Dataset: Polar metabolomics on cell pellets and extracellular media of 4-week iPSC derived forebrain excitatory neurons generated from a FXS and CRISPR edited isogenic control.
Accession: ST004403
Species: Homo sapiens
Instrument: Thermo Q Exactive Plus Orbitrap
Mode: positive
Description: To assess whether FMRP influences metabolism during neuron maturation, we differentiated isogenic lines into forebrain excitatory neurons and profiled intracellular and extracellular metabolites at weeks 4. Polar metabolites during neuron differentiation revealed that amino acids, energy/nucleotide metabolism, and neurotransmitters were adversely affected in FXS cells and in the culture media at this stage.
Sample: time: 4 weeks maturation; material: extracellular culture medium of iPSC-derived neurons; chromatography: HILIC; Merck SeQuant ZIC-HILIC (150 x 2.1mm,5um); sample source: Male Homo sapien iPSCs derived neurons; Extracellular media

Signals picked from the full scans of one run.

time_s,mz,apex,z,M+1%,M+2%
587,440.824,5.9e4,-,-,-
587,259.957,5.1e4,-,-,-
587,414.884,4.3e4,-,-,-
588,300.892,2.4e5,-,-,-
588,380.858,1.6e5,-,-,-
588,244.033,7.6e4,-,-,-
588,240.925,7.3e4,-,-,-
588,297.917,7.2e4,-,-,-
588,458.848,6.7e4,-,-,-
588,402.840,6.6e4,-,-,-
588,436.866,5.7e4,-,-,-
588,223.169,5.2e4,-,-,-
588,172.112,4.8e4,-,-,-
588,216.123,3.4e4,-,-,-
590,144.982,5.8e5,-,-,-
590,265.125,2.2e5,-,-,-
590,281.939,7.9e4,-,-,-
590,206.067,5.3e4,-,-,-
590,340.268,5.2e4,-,-,-
590,208.170,5.1e4,-,-,-
590,238.180,4.7e4,-,-,-
590,209.190,4.6e4,-,-,-
590,389.345,4.2e4,-,-,-
590,135.117,3.9e4,-,-,-
590,279.101,3.8e4,-,-,-
591,300.984,1.3e5,-,-,-
591,198.028,1.1e5,-,-,-
591,286.310,6.1e4,-,-,-
591,150.091,5.8e4,-,-,-
591,358.233,4.2e4,-,-,-
591,96.056,4.0e4,-,-,-
591,183.113,3.9e4,-,-,-
591,104.037,3.8e4,-,-,-
592,268.111,2.7e5,-,-,-
592,283.122,2.6e5,-,-,-
592,183.975,2.5e5,-,-,-
592,379.916,1.2e5,-,-,-
592,401.898,5.2e4,-,-,-
592,226.180,5.0e4,-,-,-
592,313.176,4.3e4,-,-,-
594,94.066,2.0e5,-,-,-
594,113.030,6.8e4,-,-,-
594,122.066,6.8e4,-,-,-
594,186.149,5.3e4,-,-,-
594,182.118,4.9e4,-,-,-
594,311.269,4.8e4,-,-,-
594,398.233,4.8e4,-,-,-
594,160.181,4.5e4,-,-,-
594,476.199,4.4e4,-,-,-
594,123.081,3.9e4,-,-,-
594,133.101,3.9e4,-,-,-
594,200.165,3.7e4,-,-,-
594,149.096,3.4e4,-,-,-
595,508.003,1.3e5,-,-,-
595,354.036,7.5e4,-,-,-
595,126.037,5.5e4,-,-,-
595,117.139,4.6e4,-,-,-
595,191.180,4.4e4,-,-,-
595,234.149,3.7e4,-,-,-
597,81.045,5.9e5,-,-,-
597,266.109,4.7e5,-,-,-
597,322.874,1.5e5,-,-,-
597,484.116,9.9e4,-,-,-
597,441.111,8.8e4,-,-,-
597,188.128,6.5e4,-,-,-
597,75.094,4.9e4,-,-,-
597,166.123,4.7e4,-,-,-
597,160.116,4.4e4,-,-,-
597,165.071,4.3e4,-,-,-
598,139.098,5.8e5,-,-,-
598,203.007,3.3e5,-,-,-
598,163.098,3.3e5,-,-,-
598,218.984,1.6e5,-,-,-
598,382.865,1.2e5,-,-,-
598,351.151,1.1e5,-,-,-
598,309.129,1.1e5,-,-,-
598,106.053,7.9e4,-,-,-
598,185.184,7.4e4,-,-,-
598,178.098,5.5e4,-,-,-
598,280.162,5.3e4,-,-,-
598,111.044,4.4e4,-,-,-
598,460.844,3.7e4,-,-,-
600,220.925,2.8e5,-,-,-
600,340.884,1.0e5,-,-,-
600,122.076,7.8e4,-,-,-
600,287.121,5.8e4,-,-,-
600,198.128,5.3e4,-,-,-
600,200.128,5.2e4,-,-,-
600,260.011,4.7e4,-,-,-
600,326.280,3.9e4,-,-,-
601,268.104,7.0e4,-,-,-
601,205.004,6.2e4,-,-,-
601,254.175,4.8e4,-,-,-
601,167.107,3.9e4,-,-,-
601,82.049,3.3e4,-,-,-
603,180.904,1.1e5,-,-,-
603,205.155,6.3e4,-,-,-
603,167.118,5.7e4,-,-,-
603,114.105,5.2e4,-,-,-
603,200.237,5.2e4,-,-,-
603,212.128,4.7e4,-,-,-
603,325.903,4.6e4,-,-,-
604,140.082,4.7e5,-,-,-
604,303.921,9.2e4,-,-,-
604,359.916,4.0e4,-,-,-
604,164.071,3.8e4,-,-,-
605,242.907,8.9e4,-,-,-
605,239.932,6.1e4,-,-,-
605,113.060,4.6e4,-,-,-
605,115.070,3.1e4,-,-,-
607,136.112,4.5e4,-,-,-
608,217.950,9.4e4,-,-,-
608,471.059,6.9e4,-,-,-
608,143.118,4.3e4,-,-,-
608,314.269,4.2e4,-,-,-
608,211.108,4.1e4,-,-,-
610,427.095,5.2e5,1,16,-
610,128.954,3.8e5,-,-,-
610,449.077,1.9e5,-,-,-
610,223.955,1.7e5,-,-,-
610,106.053,6.7e4,-,-,-
610,327.080,6.6e4,-,-,-
610,280.984,5.0e4,-,-,-
610,141.085,4.6e4,-,-,-
611,305.098,1.2e5,-,-,-
611,302.196,6.5e4,-,-,-
611,236.899,5.6e4,-,-,-
611,280.162,5.0e4,-,-,-
611,158.093,3.0e4,-,-,-
613,487.205,1.3e5,-,-,-
613,148.061,8.6e4,-,-,-
613,237.164,6.5e4,-,-,-
613,97.065,4.4e4,-,-,-
613,240.143,3.6e4,-,-,-
614,146.165,7.0e5,-,-,-
614,295.094,2.5e5,1,24,-
614,106.053,7.0e4,-,-,-
614,181.097,6.8e4,-,-,-
614,400.244,6.2e4,-,-,-
614,234.149,5.4e4,-,-,-
614,290.269,5.3e4,-,-,-
614,204.008,5.2e4,-,-,-
614,135.117,4.0e4,-,-,-
616,464.129,2.7e5,1,25,-
616,201.973,1.5e5,-,-,-
616,134.118,1.2e5,-,-,-
616,322.966,6.7e4,-,-,-
616,137.107,6.3e4,-,-,-
616,171.077,5.5e4,-,-,-
616,137.065,5.2e4,-,-,-
616,201.160,4.4e4,-,-,-
616,187.144,4.3e4,-,-,-
617,146.980,2.7e5,-,-,-
617,313.104,6.7e4,-,-,-
617,284.961,4.6e4,-,-,-
617,154.134,4.1e4,-,-,-
618,95.061,5.5e5,-,-,-
618,122.007,9.7e4,-,-,-
618,186.912,9.2e4,-,-,-
618,200.128,5.6e4,-,-,-
618,164.093,5.3e4,-,-,-
618,111.069,4.3e4,-,-,-
618,163.033,3.6e4,-,-,-
620,89.108,1.5e5,-,-,-
620,284.889,8.2e4,-,-,-
620,140.071,6.5e4,-,-,-
620,136.112,4.3e4,-,-,-
620,124.938,3.7e4,-,-,-
621,178.098,5.2e4,-,-,-
621,132.056,5.0e4,-,-,-
621,286.310,5.0e4,-,-,-
621,112.059,4.5e4,-,-,-
621,173.165,4.1e4,-,-,-
621,75.058,3.9e4,-,-,-
621,203.184,3.7e4,-,-,-
621,235.181,3.7e4,-,-,-
621,98.080,3.2e4,-,-,-
623,186.944,6.8e4,-,-,-
623,170.092,6.2e4,-,-,-
623,120.973,5.8e4,-,-,-
623,197.129,5.3e4,-,-,-
623,117.139,5.2e4,-,-,-
623,383.217,4.8e4,-,-,-
623,123.081,4.7e4,-,-,-
623,254.175,3.7e4,-,-,-
623,359.916,3.6e4,-,-,-
623,105.034,3.1e4,-,-,-
624,104.071,5.0e5,-,-,-
624,175.144,4.3e5,1,11,-
624,164.930,4.1e5,-,-,-
624,129.139,1.6e5,-,-,-
624,144.928,1.3e5,-,-,-
624,222.921,8.2e4,-,-,-
624,304.162,6.3e4,-,-,-
624,239.932,6.1e4,-,-,-
624,223.154,3.9e4,-,-,-
624,178.086,3.8e4,-,-,-
624,137.046,3.0e4,-,-,-
626,128.954,5.0e5,-,-,-
626,188.176,3.7e5,-,-,-
